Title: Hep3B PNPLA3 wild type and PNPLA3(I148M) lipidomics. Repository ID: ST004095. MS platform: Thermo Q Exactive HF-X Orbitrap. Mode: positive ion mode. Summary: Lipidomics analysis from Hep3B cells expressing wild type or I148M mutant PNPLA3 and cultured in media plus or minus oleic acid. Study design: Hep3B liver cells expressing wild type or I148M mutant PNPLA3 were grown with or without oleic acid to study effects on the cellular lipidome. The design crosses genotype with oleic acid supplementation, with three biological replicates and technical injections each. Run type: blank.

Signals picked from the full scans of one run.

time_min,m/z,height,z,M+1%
14.37,658.6247,7.3e5,1,47
14.37,605.5433,2.0e5,-,-
14.38,546.2851,1.8e5,-,-
14.38,773.6893,1.4e5,-,-
14.40,643.6064,1.7e5,-,-
14.41,621.6290,3.3e5,1,41
14.41,731.6637,1.7e5,-,-
14.41,415.2113,1.5e5,-,-
14.45,371.1013,1.4e5,-,-
14.46,265.1322,1.6e5,-,-
14.51,256.2634,2.6e5,-,-
14.51,1017.2388,1.5e5,1,78
14.51,386.3416,1.5e5,-,-
14.51,272.1550,1.5e5,-,-
14.53,693.6866,1.4e5,-,-
14.54,759.6736,5.1e5,-,-
14.54,740.5762,3.2e5,-,-
14.54,228.0736,1.5e5,-,-
14.56,727.6706,2.2e5,-,-
14.56,830.7704,2.1e5,-,-
14.56,680.6380,1.5e5,-,-
14.57,403.2325,2.4e5,-,-
14.57,681.5945,2.3e5,-,-
14.57,279.0932,2.0e5,-,-
14.57,645.6292,1.9e5,-,-
14.57,760.6667,1.8e5,-,-
14.59,230.2478,2.0e5,-,-
14.59,328.2844,1.8e5,-,-
14.60,561.5724,3.2e5,-,-
14.60,313.1432,2.7e5,-,-
14.62,399.2504,5.4e5,-,-
14.65,419.3153,4.9e5,-,-
14.65,721.5856,3.5e5,-,-
14.66,848.2531,5.0e5,-,-
14.66,717.6116,4.3e5,-,-
14.68,208.3118,6.0e5,-,-
14.69,856.1688,5.6e5,-,-
14.69,890.3025,5.4e5,-,-
14.69,577.5675,4.6e5,-,-
14.71,208.3066,7.1e5,-,-
